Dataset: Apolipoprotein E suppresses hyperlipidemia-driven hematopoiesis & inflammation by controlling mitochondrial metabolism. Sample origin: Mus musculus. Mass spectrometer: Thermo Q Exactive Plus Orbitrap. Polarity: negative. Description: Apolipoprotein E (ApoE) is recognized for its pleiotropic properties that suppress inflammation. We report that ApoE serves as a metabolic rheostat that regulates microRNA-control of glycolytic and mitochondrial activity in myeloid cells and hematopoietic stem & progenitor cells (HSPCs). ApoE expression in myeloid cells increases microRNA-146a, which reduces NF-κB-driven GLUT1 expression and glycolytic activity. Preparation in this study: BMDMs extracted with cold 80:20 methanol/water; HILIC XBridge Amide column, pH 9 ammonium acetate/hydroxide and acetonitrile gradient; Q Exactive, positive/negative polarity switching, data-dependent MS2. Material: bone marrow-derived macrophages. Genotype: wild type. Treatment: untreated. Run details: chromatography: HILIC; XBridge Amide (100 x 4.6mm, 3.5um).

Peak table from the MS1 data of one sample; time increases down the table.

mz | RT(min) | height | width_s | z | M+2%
844.616 | 3.71 | 2.6e5 | 7 | - | -
225.008 | 3.71 | 2.2e5 | 8 | - | -
331.150 | 3.71 | 2.1e5 | 7 | - | -
280.094 | 3.71 | 1.9e5 | 7 | - | -
347.145 | 3.71 | 1.3e5 | 10 | - | -
237.081 | 3.71 | 1.1e5 | 15 | - | -
82.030 | 3.71 | 1.0e5 | 42 | - | -
341.271 | 3.71 | 9.5e4 | 13 | - | -
305.125 | 3.71 | 8.4e4 | 10 | - | -
180.042 | 3.71 | 5.9e4 | 18 | - | -
722.518 | 3.74 | 1.1e6 | 8 | 1 | -
818.598 | 3.74 | 7.3e5 | 8 | 1 | -
214.989 | 3.74 | 7.2e5 | 7 | - | -
137.025 | 3.74 | 7.1e5 | 8 | - | -
311.223 | 3.74 | 5.5e5 | 15 | 1 | -
325.166 | 3.74 | 5.5e5 | 23 | - | -
188.039 | 3.74 | 3.1e5 | 7 | - | -
193.124 | 3.74 | 3.0e5 | 8 | - | -
167.021 | 3.74 | 2.7e5 | 7 | - | -
143.994 | 3.74 | 2.5e5 | 10 | - | -
816.582 | 3.74 | 2.4e5 | 8 | - | -
315.218 | 3.74 | 2.4e5 | 23 | - | -
216.986 | 3.74 | 2.4e5 | 7 | - | -
143.035 | 3.74 | 2.1e5 | 8 | - | -
210.150 | 3.74 | 1.9e5 | 7 | - | -
209.082 | 3.74 | 1.9e5 | 12 | - | -
766.546 | 3.74 | 1.7e5 | 10 | - | -
225.081 | 3.74 | 1.6e5 | 13 | - | -
262.130 | 3.74 | 1.5e5 | 8 | - | -
197.049 | 3.74 | 1.4e5 | 38 | - | -
198.078 | 3.74 | 1.4e5 | 15 | - | -
268.779 | 3.74 | 1.1e5 | 10 | - | -
339.218 | 3.74 | 1.0e5 | 22 | - | -
228.088 | 3.74 | 9.7e4 | 10 | - | -
139.007 | 3.76 | 6.0e5 | 10 | - | -
199.008 | 3.76 | 5.2e5 | 8 | - | -
255.102 | 3.76 | 5.1e5 | 10 | - | -
164.072 | 3.76 | 4.7e5 | 8 | - | -
253.181 | 3.76 | 3.6e5 | 20 | - | -
393.133 | 3.76 | 3.5e5 | 7 | - | -
